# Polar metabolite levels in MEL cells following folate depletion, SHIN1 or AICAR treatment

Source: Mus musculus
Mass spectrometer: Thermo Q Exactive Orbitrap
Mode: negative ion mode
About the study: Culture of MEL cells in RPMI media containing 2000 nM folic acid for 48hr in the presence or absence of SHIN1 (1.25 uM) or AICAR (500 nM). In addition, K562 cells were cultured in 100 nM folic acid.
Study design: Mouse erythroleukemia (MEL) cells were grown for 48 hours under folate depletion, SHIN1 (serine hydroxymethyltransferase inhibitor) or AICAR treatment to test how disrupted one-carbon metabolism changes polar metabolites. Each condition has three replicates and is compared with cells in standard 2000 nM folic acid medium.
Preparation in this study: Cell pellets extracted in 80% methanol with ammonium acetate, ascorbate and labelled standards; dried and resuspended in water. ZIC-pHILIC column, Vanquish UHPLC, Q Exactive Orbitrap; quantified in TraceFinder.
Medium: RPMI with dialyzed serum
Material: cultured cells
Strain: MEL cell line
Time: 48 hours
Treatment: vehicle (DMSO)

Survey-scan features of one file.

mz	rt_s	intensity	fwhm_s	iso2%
270.025	851	9.5e4	19	-
300.036	851	9.1e4	16	-
273.025	854	4.0e5	16	-
259.009	854	3.9e5	16	-
336.057	854	9.3e4	16	-
329.015	860	1.7e5	37	-
204.999	860	1.5e5	13	-
255.014	860	1.2e5	40	-
347.026	862	5.4e5	18	-
227.019	868	1.0e5	90	-
319.031	871	3.8e5	13	-
336.898	871	8.7e4	244	-
271.009	872	4.7e5	24	-
213.999	872	9.3e4	13	-
128.035	877	3.5e5	15	-
94.993	878	2.6e5	108	-
195.906	880	3.0e5	122	-
345.010	880	2.7e5	49	-
192.911	880	1.0e5	112	-
116.928	881	5.7e5	71	-
333.010	881	1.3e5	31	-
276.931	881	8.3e4	232	-
207.014	886	8.4e4	22	-
272.883	887	6.1e5	119	-
96.977	887	1.6e5	12	-
273.883	887	1.4e5	119	-
350.861	887	1.2e5	124	-
258.921	890	1.3e5	271	-
128.035	895	3.0e5	10	-
112.937	895	1.3e5	16	-
94.993	896	2.7e5	24	-
95.980	898	2.2e5	31	-
96.977	898	1.5e5	37	-
392.047	898	9.3e4	15	-
298.913	906	8.2e4	176	-
94.993	908	2.6e5	10	-
75.009	915	3.6e5	25	-
89.024	917	2.9e5	48	-
95.980	917	2.2e5	42	-
211.025	918	1.2e5	57	-
209.009	918	8.2e4	102	-
238.892	921	1.2e5	21	-
94.993	926	2.8e5	18	-
406.902	930	1.5e5	167	-
96.977	930	1.4e5	10	-
306.010	930	1.2e5	12	-
128.035	932	3.0e5	15	-
318.858	932	1.4e5	16	-
116.983	933	2.1e5	12	-
75.009	936	3.2e5	10	-
128.035	945	2.8e5	13	-
75.009	951	3.5e5	13	-
128.035	951	2.8e5	27	-
84.009	951	1.9e5	75	-
89.024	954	3.0e5	57	-
105.019	959	6.1e5	58	-
94.993	959	3.2e5	25	-
239.019	966	4.1e5	61	-
241.035	968	3.2e5	64	-
145.014	978	1.3e5	97	-
128.035	980	2.4e5	7	-
328.925	980	1.6e5	191	-
100.986	984	4.0e5	7	-
75.009	984	3.2e5	110	-
128.035	984	2.4e5	9	-
95.980	984	2.1e5	33	-
96.977	984	1.2e5	7	-
313.931	986	2.6e5	94	-
94.993	987	3.3e5	7	-
96.977	989	1.2e5	12	-
94.993	993	3.5e5	6	-
250.947	993	1.3e5	196	-
314.886	995	9.8e4	188	-
128.035	1001	2.3e5	70	-
154.960	1002	8.3e4	211	-
96.977	1004	1.5e5	8	-
172.970	1005	1.6e5	249	-
96.977	1013	1.2e5	14	-
105.019	1016	5.2e5	6	-
254.919	1026	8.1e4	178	-
100.985	1028	6.3e5	48	-
96.977	1035	1.2e5	20	-
146.966	1041	4.1e5	23	-
94.993	1046	4.1e5	66	-
105.019	1049	5.7e5	43	-
96.977	1049	1.3e5	21	-
101.981	1049	1.3e5	21	-
156.943	1049	1.0e5	219	-
80.012	1050	3.5e5	7	-
91.022	1053	8.5e4	374	-
89.024	1055	3.1e5	38	-
134.985	1055	1.1e5	33	-
898.708	1055	8.5e4	6	-
306.921	1056	1.5e5	37	-
266.928	1058	2.4e5	41	-
122.962	1058	1.3e5	6	-
222.915	1058	1.0e5	14	-
123.970	1059	2.7e5	9	-
200.957	1059	2.2e5	47	-
168.961	1060	1.5e5	33	-
